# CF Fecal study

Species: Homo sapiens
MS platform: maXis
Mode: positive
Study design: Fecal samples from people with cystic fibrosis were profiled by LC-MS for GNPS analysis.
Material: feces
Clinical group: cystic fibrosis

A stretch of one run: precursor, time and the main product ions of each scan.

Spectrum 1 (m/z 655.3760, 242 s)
133.086(49)
155.070(10)
177.112(24)
239.149(10)
243.121(9)
261.132(12)
287.149(11)
305.157(17)
331.177(8)
349.181(19)
393.208(18)
437.234(22)
481.261(13)
525.289(11)
569.313(7)
644.360(100)
644.861(81)
645.362(33)
645.860(14)
652.342(41)
652.870(85)
653.373(90)

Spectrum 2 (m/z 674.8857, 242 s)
133.086(95)
177.112(58)
195.123(22)
221.139(18)
239.148(25)
283.174(33)
305.158(19)
327.201(20)
331.175(17)
349.183(18)
371.225(18)
393.211(24)
437.235(26)
663.895(65)
664.398(47)
664.896(18)
666.372(67)
666.875(63)
667.374(19)
672.406(34)
672.908(38)
674.885(100)

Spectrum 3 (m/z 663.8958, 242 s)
95.049(18)
131.073(16)
133.087(100)
155.069(18)
177.112(57)
195.120(23)
199.096(13)
221.138(14)
239.147(18)
261.131(13)
265.160(13)
287.147(14)
305.157(22)
349.182(21)
375.201(17)
437.234(16)
481.264(21)
655.381(74)
655.886(35)
656.386(21)
660.320(15)
663.893(80)

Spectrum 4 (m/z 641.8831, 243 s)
111.043(14)
133.086(100)
134.090(13)
155.069(13)
177.113(45)
239.148(14)
261.131(16)
283.175(14)
287.147(17)
305.157(22)
327.201(14)
331.174(18)
371.218(12)
375.198(21)
437.234(17)
463.247(14)
481.260(16)
525.289(12)
633.372(48)
633.871(33)
634.372(22)
641.883(75)

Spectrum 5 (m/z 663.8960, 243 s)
111.044(11)
133.086(66)
155.070(13)
177.112(27)
195.122(8)
221.139(10)
239.148(11)
243.123(8)
261.134(8)
283.175(7)
287.147(10)
305.156(10)
327.199(11)
331.175(11)
349.187(9)
375.201(9)
437.236(9)
481.262(8)
655.381(47)
655.884(25)
656.385(18)
663.897(100)

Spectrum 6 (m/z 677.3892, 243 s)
133.086(44)
144.077(7)
177.112(30)
195.122(8)
199.095(7)
221.138(9)
243.122(7)
261.132(10)
305.158(12)
349.182(11)
393.210(12)
437.234(15)
481.261(15)
525.286(16)
666.375(80)
666.875(57)
667.379(19)
667.874(11)
674.356(33)
674.886(100)
675.388(83)
675.889(32)

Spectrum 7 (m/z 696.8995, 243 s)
111.041(14)
133.086(76)
177.112(51)
283.173(22)
287.149(14)
305.157(18)
327.203(23)
349.184(13)
371.226(19)
393.211(13)
437.237(13)
525.288(17)
677.390(13)
685.909(47)
686.410(55)
686.913(13)
688.386(61)
688.887(49)
689.390(13)
694.422(57)
694.925(32)
696.899(100)

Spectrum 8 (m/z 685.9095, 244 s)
111.043(8)
133.087(62)
137.060(11)
155.069(9)
177.112(39)
199.095(9)
221.139(8)
239.151(10)
243.122(12)
261.132(8)
265.162(10)
283.175(9)
305.158(10)
331.174(9)
393.211(9)
437.235(7)
481.261(14)
525.290(9)
677.395(42)
677.898(25)
678.398(15)
685.909(100)

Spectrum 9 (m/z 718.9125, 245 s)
133.086(100)
155.069(17)
177.112(51)
195.122(17)
221.137(15)
243.122(13)
283.175(18)
287.146(14)
327.201(19)
393.211(16)
415.254(15)
437.237(15)
481.263(13)
699.908(15)
707.924(50)
708.423(34)
710.400(50)
710.900(40)
711.398(17)
716.436(48)
716.937(33)
718.911(89)

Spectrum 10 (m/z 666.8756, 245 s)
131.070(23)
133.086(100)
173.080(20)
177.112(40)
195.122(18)
221.136(15)
239.147(19)
261.131(26)
283.175(24)
349.182(28)
375.199(17)
393.211(37)
437.237(27)
481.261(21)
525.289(18)
569.312(22)
655.385(32)
655.885(24)
663.896(77)
664.397(54)
664.901(30)
666.870(53)

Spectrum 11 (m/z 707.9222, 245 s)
133.086(100)
134.091(13)
137.060(14)
155.069(26)
177.112(55)
195.123(13)
221.138(20)
239.148(26)
305.158(17)
327.203(14)
331.175(16)
349.185(23)
371.231(14)
393.210(18)
419.229(15)
437.237(21)
459.282(15)
463.261(16)
699.407(28)
699.905(15)
704.358(13)
707.920(70)

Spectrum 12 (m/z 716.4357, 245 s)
133.086(100)
155.069(11)
175.097(12)
177.112(38)
199.095(14)
217.104(14)
243.119(14)
287.149(15)
305.158(22)
349.182(19)
393.208(14)
415.251(11)
437.236(16)
481.264(24)
525.287(15)
569.314(12)
707.921(58)
708.424(41)
708.929(14)
710.403(53)
710.902(28)
716.436(58)

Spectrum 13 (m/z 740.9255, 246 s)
133.086(100)
155.071(14)
177.112(49)
283.175(17)
327.202(21)
349.186(19)
371.228(15)
393.213(13)
415.250(14)
419.227(15)
437.238(18)
459.280(15)
481.265(16)
525.287(28)
569.316(15)
729.936(29)
730.438(23)
732.415(28)
732.912(24)
738.450(48)
738.949(37)
740.923(82)

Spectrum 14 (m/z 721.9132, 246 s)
133.086(58)
155.070(12)
177.112(31)
221.138(13)
261.131(13)
283.175(11)
305.158(14)
327.201(9)
349.183(14)
393.211(11)
437.233(14)
481.262(14)
525.289(13)
569.314(10)
710.397(60)
710.902(45)
711.405(13)
711.906(10)
718.381(24)
718.910(100)
719.414(95)
719.914(66)

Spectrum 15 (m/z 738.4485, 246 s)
133.086(85)
134.092(16)
175.097(22)
177.112(40)
199.096(17)
261.132(28)
283.173(15)
287.147(14)
305.155(16)
331.175(16)
349.185(15)
375.201(20)
393.210(23)
437.238(24)
481.259(17)
482.264(14)
729.937(40)
730.435(40)
731.445(16)
732.415(31)
732.912(29)
738.449(100)

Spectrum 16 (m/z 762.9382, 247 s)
131.068(16)
133.086(73)
155.070(18)
177.112(42)
221.136(14)
243.120(15)
283.177(15)
305.156(15)
327.202(15)
349.185(14)
371.229(12)
393.209(18)
437.233(14)
481.259(17)
751.943(18)
752.448(23)
752.950(14)
754.428(27)
754.924(16)
760.464(55)
760.959(48)
762.940(100)

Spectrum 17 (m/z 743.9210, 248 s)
111.044(10)
131.070(8)
133.086(65)
177.112(23)
217.104(8)
265.166(8)
305.156(16)
349.183(13)
375.201(8)
393.210(12)
437.236(20)
481.262(21)
525.287(14)
569.314(11)
732.411(38)
732.914(29)
733.414(20)
740.397(18)
740.924(90)
741.426(92)
741.927(47)
743.912(100)

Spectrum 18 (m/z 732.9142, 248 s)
131.070(13)
133.086(100)
155.069(16)
177.112(72)
199.096(14)
221.138(12)
243.121(16)
265.166(14)
331.174(13)
349.181(26)
393.210(16)
437.235(22)
481.261(16)
525.294(17)
526.285(12)
569.317(19)
721.416(20)
721.930(19)
729.935(78)
730.436(74)
730.937(27)
732.914(65)

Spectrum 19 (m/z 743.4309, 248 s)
111.045(9)
133.086(83)
134.089(8)
177.112(33)
221.138(9)
239.149(11)
327.200(7)
349.183(10)
375.203(7)
393.209(11)
415.256(8)
437.234(9)
481.263(11)
525.289(9)
732.413(21)
732.912(18)
733.415(8)
740.398(12)
740.924(67)
741.427(45)
741.928(29)
743.424(100)

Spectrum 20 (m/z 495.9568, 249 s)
111.044(10)
113.060(8)
133.086(100)
134.087(7)
137.059(8)
155.070(12)
175.097(9)
177.113(56)
195.122(15)
199.095(7)
219.124(7)
221.137(14)
239.148(18)
243.123(7)
283.175(16)
327.200(19)
331.175(14)
371.227(17)
375.200(7)
376.218(7)
415.254(20)
459.279(12)

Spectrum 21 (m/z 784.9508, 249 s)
131.069(9)
133.086(84)
155.068(9)
177.112(27)
217.107(9)
221.136(14)
243.121(9)
283.176(9)
327.200(11)
349.183(12)
437.238(12)
481.260(10)
525.286(14)
569.311(13)
773.960(32)
774.464(16)
774.967(10)
776.445(21)
776.941(17)
782.476(59)
782.974(49)
784.952(100)

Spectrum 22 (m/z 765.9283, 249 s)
133.086(80)
137.059(9)
155.072(9)
177.112(41)
261.131(11)
305.158(15)
327.204(10)
349.185(11)
371.234(12)
393.207(10)
437.236(18)
481.261(19)
525.289(16)
569.319(11)
754.425(33)
754.926(19)
755.428(17)
762.412(16)
762.937(81)
763.438(87)
763.942(41)
765.924(100)

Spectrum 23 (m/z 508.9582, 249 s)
111.043(10)
133.086(100)
137.059(9)
155.070(9)
155.097(9)
175.097(11)
177.112(58)
195.122(15)
221.137(19)
239.148(17)
243.121(8)
283.176(15)
287.148(9)
327.200(19)
349.183(8)
371.225(19)
372.229(8)
375.206(10)
415.253(18)
459.279(11)
481.260(10)
503.308(12)

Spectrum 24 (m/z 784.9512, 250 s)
133.086(95)
177.112(41)
221.138(11)
239.147(10)
261.130(9)
283.175(10)
349.184(12)
375.201(9)
393.210(15)
437.235(12)
481.265(20)
525.286(11)
569.313(12)
773.960(21)
774.461(15)
774.964(12)
776.440(14)
776.938(14)
777.439(9)
782.474(56)
782.974(57)
784.951(100)

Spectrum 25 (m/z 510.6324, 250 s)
131.069(12)
133.086(100)
134.089(13)
137.058(15)
155.070(11)
175.096(13)
177.112(84)
178.114(10)
195.122(19)
221.138(19)
239.149(22)
243.122(10)
265.163(12)
283.176(23)
287.149(10)
327.201(22)
331.175(15)
371.225(28)
415.251(21)
419.225(13)
459.278(22)
503.307(14)

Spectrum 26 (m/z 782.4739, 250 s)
133.086(100)
157.086(9)
177.112(36)
195.122(14)
239.148(9)
261.129(15)
287.149(10)
305.157(14)
349.184(14)
371.228(9)
375.198(9)
393.207(14)
437.239(18)
481.259(16)
525.286(16)
569.315(13)
773.960(34)
774.463(23)
774.968(9)
776.440(11)
776.941(11)
782.473(80)

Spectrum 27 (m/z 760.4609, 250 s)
131.070(12)
133.086(100)
134.089(10)
175.098(11)
177.112(55)
283.175(35)
305.155(10)
327.203(13)
331.179(11)
349.181(10)
393.213(17)
437.236(12)
481.264(22)
507.271(12)
525.291(23)
569.317(14)
751.947(16)
752.448(14)
754.425(33)
754.930(13)
755.438(14)
760.462(34)

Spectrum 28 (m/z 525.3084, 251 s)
111.044(8)
131.071(7)
133.086(100)
137.059(10)
155.101(7)
175.099(9)
177.112(63)
195.121(21)
199.094(8)
221.139(21)
239.149(14)
243.123(9)
283.174(15)
287.148(8)
309.191(8)
327.201(17)
331.178(7)
371.227(14)
415.254(19)
459.279(14)
481.263(8)
503.306(15)

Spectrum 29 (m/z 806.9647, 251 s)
131.070(12)
133.086(100)
155.070(15)
175.097(14)
177.112(35)
178.114(11)
221.139(11)
239.148(14)
327.202(11)
393.208(12)
437.235(11)
463.248(11)
481.258(17)
525.288(15)
569.313(13)
795.974(13)
796.475(22)
798.450(18)
799.449(15)
804.487(65)
804.989(57)
806.964(97)

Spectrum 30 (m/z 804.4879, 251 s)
133.086(100)
134.090(13)
175.098(15)
177.113(46)
199.095(13)
221.139(15)
305.155(12)
349.182(13)
375.200(14)
393.207(13)
437.235(15)
481.265(16)
525.290(21)
569.315(16)
613.337(12)
657.363(11)
795.969(23)
796.478(15)
796.961(12)
798.453(16)
798.955(14)
804.489(47)

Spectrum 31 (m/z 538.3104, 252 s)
133.086(100)
137.059(15)
155.070(10)
175.096(11)
177.112(97)
195.123(15)
199.095(10)
221.138(22)
239.148(14)
265.164(9)
276.152(9)
283.174(21)
287.147(11)
327.202(17)
349.183(12)
371.228(30)
393.210(11)
415.252(28)
459.280(17)
481.264(10)
503.306(12)
525.292(17)

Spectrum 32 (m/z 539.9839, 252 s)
111.044(9)
113.060(8)
131.072(7)
133.086(100)
137.060(9)
155.070(10)
175.096(9)
177.112(53)
195.122(8)
221.139(28)
239.148(14)
283.175(13)
287.149(13)
327.203(19)
328.201(8)
331.177(7)
371.228(18)
375.200(7)
415.254(22)
459.279(24)
481.259(8)
503.304(18)

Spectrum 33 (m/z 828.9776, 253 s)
113.061(12)
133.086(100)
175.095(12)
177.113(43)
221.139(17)
265.162(12)
287.148(11)
305.153(11)
371.223(11)
375.197(10)
393.207(17)
415.256(20)
419.227(16)
481.258(16)
569.314(19)
657.364(13)
817.977(12)
818.491(12)
818.999(10)
826.499(29)
826.999(30)
828.982(35)

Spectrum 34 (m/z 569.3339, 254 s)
133.086(100)
175.096(24)
177.112(62)
195.121(22)
199.123(13)
221.140(22)
239.149(21)
243.124(14)
265.163(13)
283.175(25)
287.149(12)
327.201(15)
331.172(15)
371.229(19)
393.204(15)
415.256(23)
437.234(21)
459.279(14)
481.265(15)
503.304(19)
525.289(13)
547.330(15)

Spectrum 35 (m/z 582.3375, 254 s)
113.058(15)
133.086(100)
177.112(97)
195.122(14)
199.098(18)
219.123(18)
221.138(47)
239.152(15)
265.167(21)
283.176(30)
305.158(17)
327.201(29)
353.218(17)
371.226(38)
393.211(14)
415.253(28)
437.239(21)
459.278(19)
481.261(38)
503.308(30)
525.288(25)
547.329(17)

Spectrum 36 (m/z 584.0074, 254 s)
133.086(100)
137.059(12)
155.070(11)
175.097(13)
177.112(66)
221.139(33)
239.149(20)
243.123(12)
265.166(17)
283.175(26)
298.172(13)
327.199(23)
349.182(12)
371.225(22)
393.208(19)
415.255(25)
437.229(12)
459.280(22)
481.260(19)
503.304(16)
569.313(11)
570.312(12)

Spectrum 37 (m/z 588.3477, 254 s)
113.058(15)
131.069(30)
133.086(100)
155.071(19)
177.113(82)
221.142(25)
239.148(16)
265.164(23)
283.174(18)
305.162(25)
327.202(23)
349.182(26)
393.208(34)
415.253(29)
419.230(16)
437.235(27)
459.281(16)
481.261(26)
525.289(34)
569.314(27)
576.662(21)
584.336(16)

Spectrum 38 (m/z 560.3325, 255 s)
133.085(100)
134.090(45)
162.112(30)
166.092(34)
177.112(37)
221.139(38)
225.112(23)
261.134(25)
263.142(28)
277.095(24)
287.148(27)
327.205(31)
349.182(36)
371.225(30)
393.207(33)
419.223(23)
437.233(24)
481.260(28)
482.261(35)
503.292(35)
520.326(23)
525.292(39)

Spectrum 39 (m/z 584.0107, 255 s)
111.044(11)
113.059(15)
124.082(12)
133.086(100)
134.090(12)
137.058(12)
177.112(60)
199.095(13)
221.139(20)
239.150(17)
283.176(22)
327.200(15)
371.223(20)
393.210(15)
415.251(15)
419.226(11)
437.236(17)
459.279(24)
481.262(15)
503.305(40)
525.284(12)
547.333(14)

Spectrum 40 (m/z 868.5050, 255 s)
133.086(1)
177.113(2)
180.106(2)
221.136(2)
228.137(1)
263.136(2)
275.097(2)
277.117(2)
303.169(1)
311.080(1)
344.222(2)
440.183(6)
525.299(2)
526.292(3)
607.303(1)
862.508(1)
865.399(2)
866.337(1)
866.414(1)
868.505(100)

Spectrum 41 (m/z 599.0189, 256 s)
111.044(11)
131.070(18)
133.086(100)
134.088(15)
175.096(12)
177.112(61)
221.138(27)
239.148(15)
243.122(10)
265.166(13)
283.176(17)
305.160(11)
327.198(35)
331.176(12)
371.227(17)
393.208(15)
415.252(22)
419.227(12)
437.239(13)
459.279(17)
525.292(14)
591.364(10)

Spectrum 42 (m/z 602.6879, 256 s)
111.043(17)
133.086(94)
175.097(25)
177.112(100)
178.114(23)
221.137(20)
239.147(27)
243.122(17)
261.131(20)
283.175(33)
305.157(25)
327.201(15)
331.175(15)
349.182(15)
393.205(18)
415.252(20)
437.238(16)
464.218(22)
481.261(26)
482.267(15)
525.289(31)
569.308(15)

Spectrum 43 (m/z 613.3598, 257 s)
113.060(8)
133.086(28)
155.071(10)
169.132(9)
177.112(25)
197.129(13)
221.139(7)
245.113(100)
246.117(13)
283.177(9)
296.196(14)
309.187(9)
327.200(6)
342.180(7)
371.229(7)
395.262(20)
459.278(10)
503.306(7)
525.292(8)
583.321(9)
591.362(7)
611.346(8)

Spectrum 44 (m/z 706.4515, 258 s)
133.086(17)
165.060(5)
177.109(6)
269.152(5)
287.132(5)
390.167(5)
396.074(7)
525.285(8)
569.315(5)
591.355(4)
706.451(100)

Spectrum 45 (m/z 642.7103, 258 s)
124.077(10)
131.070(14)
133.086(100)
155.070(22)
175.094(13)
177.114(46)
219.120(13)
221.139(18)
223.145(12)
265.163(26)
283.176(17)
327.201(16)
333.065(12)
349.183(11)
371.224(20)
415.250(16)
437.231(12)
459.280(23)
481.262(16)
503.307(12)
525.285(31)
613.345(14)

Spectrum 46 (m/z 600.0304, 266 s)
124.083(30)
133.085(79)
134.089(63)
144.073(56)
146.095(27)
155.098(58)
156.076(99)
162.114(25)
177.112(57)
213.097(48)
219.123(29)
221.136(100)
232.129(47)
309.185(48)
313.162(40)
358.185(26)
373.272(36)
403.182(38)
550.354(27)
567.350(61)
585.354(28)
597.322(27)

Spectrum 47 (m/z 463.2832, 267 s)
107.086(8)
133.099(7)
144.100(5)
149.099(5)
157.103(5)
169.117(5)
187.145(6)
197.147(14)
211.146(6)
257.150(11)
299.139(9)
337.253(7)
342.261(8)
355.263(9)
373.274(8)
463.283(100)

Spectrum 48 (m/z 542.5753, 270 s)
102.067(21)
111.074(8)
124.080(19)
133.085(100)
144.078(10)
146.094(20)
155.099(26)
166.091(13)
168.106(16)
177.112(73)
188.103(15)
190.119(9)
196.086(8)
199.125(30)
210.117(11)
212.131(9)
221.138(44)
243.149(28)
254.140(11)
257.816(8)
265.161(14)
353.217(8)

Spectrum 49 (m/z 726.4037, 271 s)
133.087(28)
150.058(31)
169.133(23)
177.111(28)
197.127(44)
199.108(24)
227.103(100)
249.126(31)
296.196(52)
326.171(35)
342.181(29)
395.266(76)
396.266(34)
455.266(22)
472.291(21)
475.222(90)
476.222(23)
492.317(20)
583.322(28)
651.872(31)
652.379(45)
726.401(35)

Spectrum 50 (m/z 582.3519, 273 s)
102.067(24)
117.091(13)
124.081(59)
133.086(100)
146.094(27)
155.099(41)
166.088(21)
168.105(23)
175.095(20)
177.112(85)
188.100(16)
190.119(23)
199.124(47)
210.119(18)
221.139(89)
232.131(15)
243.149(33)
254.140(20)
265.165(26)
287.179(14)
309.192(16)
353.213(18)

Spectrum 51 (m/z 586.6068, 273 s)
102.068(36)
124.081(26)
133.086(75)
134.089(8)
146.094(30)
155.098(49)
168.107(16)
175.097(9)
177.112(100)
178.114(14)
188.105(8)
190.122(16)
195.121(6)
199.124(35)
221.139(68)
243.151(44)
244.152(7)
265.163(22)
286.182(7)
309.190(10)
343.166(14)
353.215(9)

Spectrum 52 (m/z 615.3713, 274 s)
102.067(18)
124.080(26)
133.085(100)
144.078(10)
146.093(22)
155.098(18)
166.088(17)
168.107(17)
175.095(9)
177.112(86)
190.120(12)
199.126(30)
219.122(10)
221.138(54)
232.126(9)
243.150(38)
254.139(14)
263.159(9)
265.165(24)
287.167(14)
309.192(12)
353.217(9)

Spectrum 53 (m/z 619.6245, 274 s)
102.067(28)
117.091(12)
124.080(22)
133.086(100)
134.090(16)
144.075(18)
146.094(21)
155.099(28)
166.091(12)
168.108(13)
175.098(15)
177.112(93)
199.125(42)
210.115(10)
221.138(53)
234.143(10)
243.152(20)
265.164(22)
287.173(10)
309.189(17)
353.213(12)
437.235(9)

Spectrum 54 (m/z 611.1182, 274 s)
102.067(32)
124.081(24)
133.086(100)
144.078(18)
146.093(34)
155.099(38)
166.089(10)
168.105(14)
175.097(15)
177.111(88)
181.107(9)
190.120(15)
199.126(58)
221.139(57)
243.153(36)
265.163(19)
287.171(10)
303.169(12)
309.190(10)
353.211(10)
459.278(11)
569.303(10)

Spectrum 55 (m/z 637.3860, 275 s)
102.068(38)
117.090(18)
124.081(58)
133.087(96)
134.089(15)
146.095(31)
155.100(27)
168.104(23)
177.112(100)
178.114(16)
188.101(20)
190.119(15)
199.126(22)
221.138(77)
222.141(16)
232.129(14)
243.151(43)
254.141(14)
265.164(47)
295.687(16)
309.190(13)
353.217(16)

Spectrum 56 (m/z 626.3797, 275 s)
102.067(28)
117.089(11)
124.080(16)
133.086(95)
134.089(14)
146.094(16)
155.100(16)
166.087(13)
177.112(100)
188.100(11)
199.124(11)
208.139(10)
212.135(10)
219.128(10)
221.137(39)
243.151(25)
265.162(27)
276.150(17)
309.190(16)
353.225(11)
441.275(10)
623.034(21)

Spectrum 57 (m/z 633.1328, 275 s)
102.067(17)
117.089(9)
124.081(20)
133.086(100)
144.078(10)
146.093(27)
155.099(25)
166.090(8)
168.105(22)
175.096(10)
177.112(57)
178.115(8)
188.102(10)
190.119(15)
199.125(36)
212.132(8)
221.139(34)
222.142(8)
243.150(25)
265.163(37)
287.174(10)
503.304(8)

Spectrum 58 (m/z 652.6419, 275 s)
102.067(29)
117.088(12)
124.081(36)
131.069(12)
133.086(100)
144.077(21)
146.095(28)
155.098(30)
166.090(22)
168.107(10)
177.112(76)
178.112(10)
188.103(10)
190.121(15)
199.124(27)
212.135(14)
221.139(56)
243.151(36)
254.141(12)
265.165(25)
287.177(14)
309.189(20)

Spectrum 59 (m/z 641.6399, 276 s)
102.066(38)
111.072(13)
124.079(48)
133.085(87)
144.077(16)
146.093(36)
155.098(45)
159.100(10)
166.089(16)
168.107(26)
175.095(24)
177.113(100)
188.102(15)
199.126(23)
219.121(12)
221.138(62)
232.127(11)
243.150(46)
265.164(39)
309.190(24)
331.207(11)
353.219(24)

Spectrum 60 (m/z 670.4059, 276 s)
102.067(40)
124.080(26)
133.086(100)
134.089(9)
137.065(8)
144.077(20)
146.094(43)
155.100(12)
166.091(9)
168.106(16)
175.095(8)
177.112(83)
188.104(15)
199.125(24)
221.138(55)
232.130(12)
243.151(20)
265.166(31)
270.837(12)
276.150(9)
300.193(10)
309.189(9)

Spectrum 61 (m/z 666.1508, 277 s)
102.066(64)
117.091(16)
124.080(20)
131.069(17)
133.086(100)
134.087(24)
144.080(17)
146.094(35)
155.099(29)
166.089(18)
168.105(13)
175.098(14)
177.112(70)
190.119(24)
199.124(41)
212.135(20)
219.121(16)
221.138(88)
243.151(66)
265.164(30)
287.179(26)
309.192(17)

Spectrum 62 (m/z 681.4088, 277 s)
102.068(20)
117.090(15)
124.080(39)
133.085(100)
134.089(10)
135.099(10)
144.077(26)
155.098(27)
166.087(14)
177.112(74)
190.118(10)
199.124(31)
221.138(55)
232.127(16)
243.148(14)
265.163(23)
287.178(11)
301.859(10)
309.191(9)
316.848(9)
393.200(9)
397.242(10)

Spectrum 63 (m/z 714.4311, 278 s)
102.067(36)
124.081(40)
133.086(100)
144.074(15)
146.093(25)
155.097(19)
161.114(11)
166.090(18)
168.107(15)
175.096(13)
177.111(61)
199.123(27)
219.120(10)
221.137(43)
232.129(13)
243.150(12)
265.165(13)
287.171(11)
298.166(12)
314.864(15)
329.868(13)
367.242(11)
